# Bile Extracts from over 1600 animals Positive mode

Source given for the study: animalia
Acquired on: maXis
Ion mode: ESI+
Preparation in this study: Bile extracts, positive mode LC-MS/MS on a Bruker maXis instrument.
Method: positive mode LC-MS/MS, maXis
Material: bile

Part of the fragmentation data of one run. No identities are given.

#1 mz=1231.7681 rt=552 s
{"peaks": {"219.101": 13,"259.170": 23,"508.262": 14,"509.291": 10,"1117.600": 16,"1118.617": 20,"1119.552": 10,"1119.643": 17,"1120.588": 11,"1120.662": 11,"1156.697": 22,"1157.566": 22,"1157.694": 89,"1158.576": 12,"1158.697": 87,"1159.613": 20,"1159.702": 34,"1175.678": 22,"1175.739": 12,"1176.711": 10,"1198.726": 15,"1198.791": 21,"1199.789": 18,"1214.699": 10,"1214.740": 11,"1214.802": 12,"1229.718": 10,"1231.766": 100}}

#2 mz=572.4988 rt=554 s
{"peaks": {"151.066": 4,"264.269": 15,"265.255": 7,"278.264": 10,"294.176": 4,"301.193": 4,"317.215": 4,"508.224": 14,"508.267": 38,"509.260": 4,"570.536": 6,"570.571": 5,"572.496": 100}}

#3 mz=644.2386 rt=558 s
{"peaks": {"126.122": 2,"164.920": 2,"176.065": 2,"226.920": 2,"235.236": 2,"314.985": 2,"324.744": 2,"338.349": 2,"361.234": 2,"363.230": 3,"364.235": 2,"412.198": 2,"508.079": 4,"508.152": 3,"508.261": 100,"509.265": 25,"509.936": 2,"510.268": 18,"511.240": 2,"511.280": 5,"572.508": 3,"573.454": 2,"573.484": 3}}

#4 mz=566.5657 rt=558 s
{"peaks": {"158.966": 6,"226.950": 13,"245.099": 2,"254.283": 2,"256.907": 2,"264.278": 3,"284.297": 4,"291.153": 2,"298.297": 2,"311.297": 2,"429.324": 2,"508.120": 2,"508.268": 40,"508.332": 2,"509.183": 3,"509.261": 16,"510.280": 6,"526.256": 2,"546.533": 2,"563.359": 2,"563.446": 3,"564.411": 3,"564.461": 5,"564.549": 40,"566.562": 100}}

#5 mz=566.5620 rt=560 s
{"peaks": {"134.998": 1,"142.936": 1,"158.961": 2,"176.065": 1,"226.890": 1,"226.951": 6,"264.270": 1,"266.279": 1,"282.285": 1,"307.203": 1,"330.309": 1,"495.269": 1,"508.261": 20,"509.204": 2,"509.262": 4,"510.175": 1,"510.290": 3,"511.244": 1,"563.399": 1,"563.516": 1,"564.376": 1,"564.548": 17,"566.563": 100}}

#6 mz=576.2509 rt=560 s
{"peaks": {"142.931": 2,"188.027": 1,"250.106": 1,"301.133": 2,"458.422": 1,"506.233": 1,"508.121": 2,"508.265": 100,"509.180": 4,"509.265": 27,"510.205": 3,"510.283": 13,"511.266": 4,"512.317": 1,"573.404": 1,"573.456": 6,"573.500": 4,"573.579": 4,"574.388": 1,"574.510": 2,"574.565": 4,"574.599": 3}}

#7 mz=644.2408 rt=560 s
{"peaks": {"135.008": 4,"146.988": 2,"166.928": 2,"178.087": 2,"200.952": 4,"212.121": 2,"226.951": 4,"244.971": 3,"248.164": 2,"277.124": 2,"284.261": 3,"312.042": 2,"319.218": 3,"349.233": 2,"363.147": 2,"506.245": 3,"508.125": 7,"508.266": 100,"509.146": 4,"509.272": 41,"510.273": 30,"511.290": 5,"584.462": 2,"642.453": 4,"642.537": 5,"642.604": 3}}

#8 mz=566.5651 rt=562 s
{"peaks": {"113.100": 1,"158.967": 1,"161.126": 1,"226.952": 1,"264.272": 1,"265.269": 1,"282.278": 1,"311.291": 1,"508.130": 1,"508.266": 12,"509.204": 1,"509.264": 5,"510.270": 1,"564.222": 1,"564.459": 1,"564.550": 14,"566.563": 100}}

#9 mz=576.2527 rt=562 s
{"peaks": {"134.998": 2,"139.032": 2,"142.933": 2,"315.923": 2,"506.263": 3,"508.027": 3,"508.266": 100,"508.414": 2,"509.169": 3,"509.267": 34,"510.271": 11,"511.267": 4,"530.471": 2,"572.503": 2,"572.546": 3,"573.377": 2,"573.460": 6,"573.529": 5,"573.573": 13,"574.462": 4,"574.566": 6}}

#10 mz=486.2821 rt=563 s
{"peaks": {"98.003": 1,"228.225": 1,"321.144": 1,"410.241": 1,"411.166": 1,"411.252": 7,"412.248": 2,"412.296": 1,"413.269": 1,"414.269": 1,"421.237": 1,"429.253": 1,"445.226": 1,"468.276": 5,"469.262": 2,"470.285": 2,"471.281": 1,"484.272": 1,"484.493": 1,"486.280": 100}}

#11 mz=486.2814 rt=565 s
{"peaks": {"208.019": 1,"276.293": 1,"411.184": 1,"411.252": 8,"412.162": 1,"412.260": 2,"413.268": 2,"414.280": 1,"421.158": 1,"421.208": 1,"430.277": 1,"447.217": 1,"468.265": 7,"469.270": 2,"470.287": 4,"484.239": 1,"486.281": 100}}

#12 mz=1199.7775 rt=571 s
{"peaks": {"220.185": 2,"226.962": 2,"239.086": 3,"355.068": 2,"358.983": 2,"415.189": 2,"430.917": 2,"508.238": 4,"508.272": 4,"564.188": 2,"619.294": 3,"620.271": 5,"634.211": 2,"636.168": 2,"636.211": 4,"675.351": 3,"676.372": 2,"729.320": 2,"730.298": 4,"731.241": 2,"731.409": 2,"732.412": 4,"785.342": 3,"787.457": 2,"1195.795": 3,"1197.698": 2,"1197.764": 6,"1199.780": 100}}

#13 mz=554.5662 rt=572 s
{"peaks": {"135.116": 2,"146.976": 1,"154.165": 1,"216.924": 1,"225.030": 1,"226.951": 2,"245.115": 1,"278.284": 2,"329.157": 1,"421.234": 3,"494.284": 3,"539.496": 1,"551.436": 1,"552.344": 2,"552.406": 2,"552.503": 6,"552.549": 15,"554.564": 100}}

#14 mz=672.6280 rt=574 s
{"peaks": {"158.965": 2,"179.096": 1,"200.943": 2,"283.252": 1,"284.259": 3,"286.039": 1,"311.298": 1,"312.296": 4,"313.289": 2,"391.276": 2,"421.245": 2,"467.290": 1,"508.244": 3,"586.504": 3,"590.643": 1,"606.436": 2,"606.516": 10,"607.497": 3,"607.535": 6,"608.553": 2,"612.549": 1,"670.477": 1,"670.534": 2,"672.628": 100}}

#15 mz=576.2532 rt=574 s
{"peaks": {"135.004": 3,"205.046": 1,"217.164": 1,"256.904": 1,"506.176": 1,"506.249": 1,"508.025": 1,"508.103": 3,"508.168": 6,"508.266": 100,"509.123": 2,"509.173": 2,"509.266": 28,"510.130": 2,"510.265": 17,"511.277": 2,"512.284": 1,"520.225": 1,"535.250": 1,"572.524": 4,"572.585": 6,"573.393": 1,"573.440": 3,"573.582": 34,"574.420": 2,"574.514": 29}}

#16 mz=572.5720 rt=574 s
{"peaks": {"189.009": 1,"234.964": 1,"294.943": 1,"506.231": 2,"508.098": 1,"508.197": 7,"508.266": 40,"509.271": 2,"510.266": 1,"569.564": 3,"570.498": 2,"570.565": 5,"572.576": 100}}

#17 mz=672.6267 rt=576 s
{"peaks": {"135.004": 1,"158.964": 1,"175.037": 1,"222.975": 1,"226.962": 1,"260.940": 1,"272.941": 1,"283.265": 2,"284.264": 1,"284.296": 1,"311.299": 1,"312.302": 3,"391.238": 2,"421.199": 1,"427.939": 1,"508.179": 1,"508.237": 2,"562.524": 1,"587.492": 1,"606.535": 11,"607.556": 2,"670.461": 2,"670.504": 1,"672.623": 100}}

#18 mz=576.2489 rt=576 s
{"peaks": {"134.999": 1,"216.924": 1,"226.934": 1,"266.285": 2,"270.978": 2,"278.264": 2,"296.288": 1,"349.225": 1,"373.200": 1,"506.243": 2,"508.264": 100,"509.169": 3,"509.267": 31,"510.152": 2,"510.271": 13,"511.265": 3,"572.459": 1,"572.581": 7,"573.247": 1,"573.391": 2,"573.435": 2,"573.574": 36,"574.399": 4,"574.514": 25,"574.581": 14}}

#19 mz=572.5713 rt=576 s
{"peaks": {"109.095": 1,"177.076": 1,"183.133": 2,"284.299": 1,"506.240": 3,"508.164": 4,"508.265": 59,"509.262": 4,"569.571": 3,"570.548": 7,"572.574": 100}}

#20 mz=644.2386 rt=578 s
{"peaks": {"98.965": 1,"314.993": 1,"346.778": 1,"486.341": 1,"506.245": 3,"508.080": 1,"508.262": 100,"509.267": 26,"510.133": 1,"510.279": 16,"511.264": 3,"574.439": 6,"574.515": 34,"575.520": 10,"576.513": 3,"586.500": 3,"640.498": 1,"640.558": 2}}

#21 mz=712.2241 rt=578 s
{"peaks": {"135.003": 3,"158.971": 3,"199.151": 3,"200.947": 4,"248.088": 3,"314.249": 3,"343.267": 3,"421.236": 5,"508.260": 100,"509.200": 5,"509.261": 32,"510.186": 3,"510.248": 12,"510.278": 19,"511.272": 5,"562.504": 3,"574.359": 5,"574.407": 3,"574.512": 52,"575.514": 31,"576.526": 7,"586.515": 7,"644.165": 3,"644.232": 8,"645.252": 3,"646.216": 3,"646.258": 6,"708.595": 6}}

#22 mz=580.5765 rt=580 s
{"peaks": {"139.035": 3,"164.926": 3,"181.047": 3,"209.111": 8,"210.123": 4,"237.113": 6,"254.287": 2,"278.281": 8,"279.284": 7,"297.286": 3,"508.248": 3,"509.096": 3,"509.197": 3,"509.264": 17,"510.225": 6,"510.277": 27,"511.284": 12,"512.263": 2,"538.285": 2,"538.340": 2,"540.416": 2,"564.533": 3,"578.536": 7,"578.565": 8,"580.577": 100}}

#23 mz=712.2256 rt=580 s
{"peaks": {"162.138": 3,"173.082": 2,"202.993": 3,"421.204": 3,"507.427": 3,"508.143": 6,"508.262": 86,"509.266": 26,"510.273": 19,"511.292": 5,"574.382": 5,"574.513": 100,"575.510": 30,"576.498": 8,"576.525": 7,"577.275": 3,"586.527": 6,"587.514": 3,"589.521": 3,"589.553": 3,"644.238": 8,"646.252": 4,"708.600": 4,"709.571": 4,"710.553": 3}}

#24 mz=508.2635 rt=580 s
{"peaks": {"283.266": 1,"490.259": 1,"505.303": 1,"506.214": 1,"506.246": 1,"508.261": 100}}

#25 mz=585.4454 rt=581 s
{"peaks": {"216.929": 3,"331.228": 7,"333.155": 3,"529.287": 3,"529.384": 5,"530.397": 3,"545.337": 3,"581.578": 6,"582.539": 7,"582.579": 16,"583.478": 5,"583.539": 5,"583.587": 5,"585.448": 100}}

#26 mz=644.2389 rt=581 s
{"peaks": {"244.975": 3,"421.235": 3,"508.012": 2,"508.156": 7,"508.264": 100,"509.186": 4,"509.271": 37,"510.234": 7,"510.277": 14,"511.242": 2,"511.279": 3,"512.289": 2,"574.397": 3,"574.515": 45,"575.399": 2,"575.519": 25,"576.523": 9,"585.474": 2,"641.355": 2,"641.464": 2,"641.536": 4,"642.538": 3,"642.579": 3,"644.243": 2}}

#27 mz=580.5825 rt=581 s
{"peaks": {"121.096": 2,"177.085": 3,"195.103": 3,"209.115": 5,"237.108": 4,"254.273": 2,"266.269": 2,"278.292": 2,"333.212": 3,"443.257": 2,"508.237": 7,"509.170": 3,"509.265": 22,"510.223": 5,"510.275": 16,"511.285": 9,"535.517": 3,"561.331": 2,"564.547": 2,"577.534": 3,"578.562": 5,"580.579": 100}}

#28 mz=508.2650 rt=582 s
{"peaks": {"135.006": 1,"490.273": 1,"506.240": 2,"508.265": 100}}

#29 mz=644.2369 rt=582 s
{"peaks": {"135.003": 1,"256.118": 1,"284.254": 1,"506.265": 2,"508.094": 1,"508.264": 100,"509.177": 4,"509.267": 30,"510.225": 5,"510.276": 16,"511.269": 3,"574.519": 39,"575.373": 2,"575.443": 2,"575.518": 12,"576.443": 2,"576.525": 3,"586.470": 1,"588.538": 2,"641.398": 1,"641.502": 2,"641.550": 4,"642.514": 3,"642.543": 3}}

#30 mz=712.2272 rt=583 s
{"peaks": {"135.008": 3,"151.143": 2,"158.966": 2,"216.922": 2,"226.942": 3,"244.871": 2,"301.220": 2,"506.250": 3,"508.134": 3,"508.264": 100,"509.200": 5,"509.266": 37,"510.274": 25,"511.273": 6,"512.273": 3,"574.435": 4,"574.516": 35,"575.468": 3,"575.518": 12,"576.524": 4,"577.520": 3,"644.190": 3,"645.256": 5,"646.154": 4,"646.234": 3,"708.584": 3,"708.641": 2}}

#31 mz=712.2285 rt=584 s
{"peaks": {"176.073": 3,"200.969": 3,"217.077": 2,"249.108": 2,"316.268": 2,"508.106": 3,"508.265": 100,"509.268": 40,"510.280": 26,"511.284": 5,"574.507": 13,"575.522": 8,"576.495": 2,"576.546": 2,"577.248": 2,"644.210": 3,"644.244": 5,"645.208": 4,"646.259": 5,"685.111": 2,"708.611": 2,"709.601": 3}}

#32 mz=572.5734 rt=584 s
{"peaks": {"201.058": 2,"218.919": 2,"299.094": 2,"326.836": 2,"472.350": 3,"486.359": 2,"506.255": 2,"508.155": 4,"508.263": 100,"509.274": 8,"510.272": 5,"511.251": 3,"512.300": 2,"569.574": 5,"570.514": 5,"570.579": 7,"572.574": 67}}

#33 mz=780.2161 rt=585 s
{"peaks": {"104.108": 3,"132.996": 2,"135.010": 5,"146.984": 7,"158.963": 8,"161.124": 2,"200.959": 3,"226.953": 4,"277.172": 3,"465.228": 3,"506.220": 3,"507.255": 3,"508.153": 4,"508.191": 10,"508.265": 100,"509.189": 5,"509.268": 35,"510.273": 14,"574.520": 3,"577.506": 4,"599.495": 5,"644.169": 3,"644.229": 10,"646.259": 5,"647.253": 3,"721.446": 3,"723.343": 3,"776.546": 4}}

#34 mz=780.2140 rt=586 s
{"peaks": {"123.117": 3,"135.005": 3,"146.980": 6,"149.059": 3,"158.967": 3,"184.077": 3,"226.956": 7,"244.966": 3,"312.028": 4,"393.171": 3,"437.193": 3,"465.193": 3,"506.274": 3,"508.158": 5,"508.262": 100,"509.267": 30,"510.193": 4,"510.281": 29,"511.255": 3,"511.289": 6,"574.503": 4,"577.471": 3,"597.477": 3,"599.485": 5,"600.522": 4,"644.225": 13,"645.224": 6,"723.504": 4}}

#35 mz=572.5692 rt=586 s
{"peaks": {"135.002": 4,"158.960": 3,"162.055": 3,"226.948": 3,"421.228": 2,"472.352": 2,"506.214": 2,"506.255": 3,"508.259": 100,"509.272": 6,"510.269": 6,"511.248": 2,"511.289": 2,"512.288": 2,"540.687": 2,"569.506": 3,"569.589": 6,"570.565": 9,"572.573": 65}}

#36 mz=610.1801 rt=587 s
{"peaks": {"135.002": 15,"149.044": 11,"167.054": 49,"168.055": 8,"200.948": 10,"221.082": 10,"225.033": 9,"239.094": 73,"240.099": 15,"241.091": 8,"281.052": 10,"283.263": 8,"285.007": 45,"286.010": 11,"287.007": 10,"299.058": 70,"300.061": 17,"301.054": 8,"303.023": 15,"344.967": 9,"355.067": 100,"356.068": 32,"357.061": 19,"373.065": 11,"374.076": 7,"415.032": 12,"418.992": 23,"420.000": 12}}

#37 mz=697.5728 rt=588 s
{"peaks": {"151.116": 5,"158.965": 10,"201.086": 5,"218.920": 7,"257.082": 6,"257.153": 36,"258.135": 10,"258.162": 6,"311.285": 6,"358.163": 5,"421.227": 7,"458.324": 6,"494.279": 25,"495.283": 5,"508.262": 14,"510.261": 6,"511.254": 15,"511.374": 100,"512.211": 6,"512.367": 31,"513.374": 7,"553.430": 6,"559.516": 5,"560.500": 15,"561.275": 8,"561.517": 7,"562.244": 5,"568.438": 6}}

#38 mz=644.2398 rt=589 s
{"peaks": {"134.998": 2,"174.946": 1,"200.933": 1,"204.985": 1,"226.954": 2,"365.141": 1,"506.233": 2,"508.118": 2,"508.264": 100,"508.359": 1,"509.159": 1,"509.267": 27,"510.275": 14,"511.244": 3,"511.284": 2,"574.519": 2,"575.524": 1,"625.606": 1,"641.419": 1,"641.532": 2,"642.536": 1}}

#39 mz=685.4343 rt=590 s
{"peaks": {"508.266": 1,"685.434": 100}}

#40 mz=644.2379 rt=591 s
{"peaks": {"158.959": 1,"216.138": 1,"216.930": 1,"284.292": 1,"508.055": 2,"508.263": 100,"509.144": 2,"509.267": 25,"510.149": 1,"510.216": 2,"510.284": 15,"511.222": 1,"511.270": 3,"574.520": 1,"576.487": 2,"588.515": 1,"588.553": 2,"642.503": 1,"642.585": 1,"644.239": 2}}

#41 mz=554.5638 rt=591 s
{"peaks": {"123.042": 1,"158.961": 2,"216.907": 1,"216.928": 4,"221.051": 2,"226.940": 3,"238.250": 2,"250.256": 2,"264.267": 3,"285.006": 2,"285.108": 1,"421.212": 2,"494.243": 2,"494.275": 3,"552.491": 3,"552.547": 9,"554.565": 100}}

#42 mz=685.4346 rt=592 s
{"peaks": {"685.435": 100}}

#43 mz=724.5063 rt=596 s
{"peaks": {"551.335": 1,"588.390": 3,"588.531": 88,"589.532": 35,"590.457": 2,"590.542": 6,"607.398": 1,"685.435": 100,"686.260": 1,"686.434": 35,"687.441": 7}}

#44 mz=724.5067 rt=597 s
{"peaks": {"495.264": 1,"588.531": 100,"589.355": 1,"589.534": 40,"590.535": 7,"591.542": 1,"685.432": 68,"686.273": 1,"686.439": 22,"687.451": 2,"703.440": 1}}

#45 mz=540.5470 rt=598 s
{"peaks": {"132.962": 1,"264.265": 2,"282.280": 2,"312.297": 1,"537.265": 1,"537.293": 2,"537.440": 2,"537.615": 1,"538.263": 1,"538.354": 1,"538.532": 22,"540.546": 100}}

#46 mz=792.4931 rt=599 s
{"peaks": {"130.158": 5,"155.052": 3,"158.921": 6,"158.964": 100,"160.915": 6,"184.075": 25,"185.074": 3,"190.089": 3,"223.109": 2,"225.115": 2,"226.911": 7,"226.952": 84,"296.743": 2,"299.192": 2,"302.229": 3,"542.499": 3,"588.462": 9,"588.527": 47,"589.540": 22,"590.529": 7,"666.599": 3,"789.706": 4}}

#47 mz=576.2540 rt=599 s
{"peaks": {"135.011": 2,"163.070": 2,"173.113": 2,"303.213": 1,"506.249": 3,"508.264": 100,"509.227": 10,"509.270": 33,"510.277": 19,"511.285": 4,"536.254": 2,"573.377": 2,"573.488": 1,"573.575": 9,"574.277": 2,"574.500": 2,"574.570": 4}}

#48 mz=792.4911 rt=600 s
{"peaks": {"146.983": 3,"158.964": 100,"159.117": 2,"159.968": 6,"184.073": 27,"185.068": 4,"224.998": 2,"225.111": 4,"226.950": 66,"227.954": 5,"229.070": 3,"252.971": 4,"508.240": 2,"588.388": 4,"588.528": 45,"589.464": 5,"589.531": 17,"590.439": 2,"590.537": 7,"591.565": 4,"663.454": 2,"702.502": 2,"723.607": 3}}

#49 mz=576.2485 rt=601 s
{"peaks": {"172.039": 1,"264.272": 1,"265.275": 1,"282.276": 1,"295.100": 1,"498.459": 1,"506.224": 2,"508.042": 2,"508.108": 2,"508.155": 5,"508.262": 100,"509.125": 2,"509.262": 27,"510.178": 2,"510.276": 20,"511.278": 4,"526.253": 1,"573.507": 2,"573.579": 6,"574.520": 2,"574.585": 3}}

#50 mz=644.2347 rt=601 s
{"peaks": {"264.264": 2,"282.234": 1,"301.275": 1,"421.261": 2,"508.099": 2,"508.262": 100,"509.270": 28,"510.166": 2,"510.273": 17,"511.275": 4,"526.280": 2,"588.440": 2,"588.528": 20,"589.523": 7,"641.519": 3,"642.544": 1,"642.593": 3}}

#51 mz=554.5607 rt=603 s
{"peaks": {"151.147": 2,"158.961": 6,"216.919": 3,"264.267": 2,"294.938": 2,"421.237": 3,"452.261": 2,"494.276": 3,"551.355": 2,"552.549": 15,"554.560": 100}}
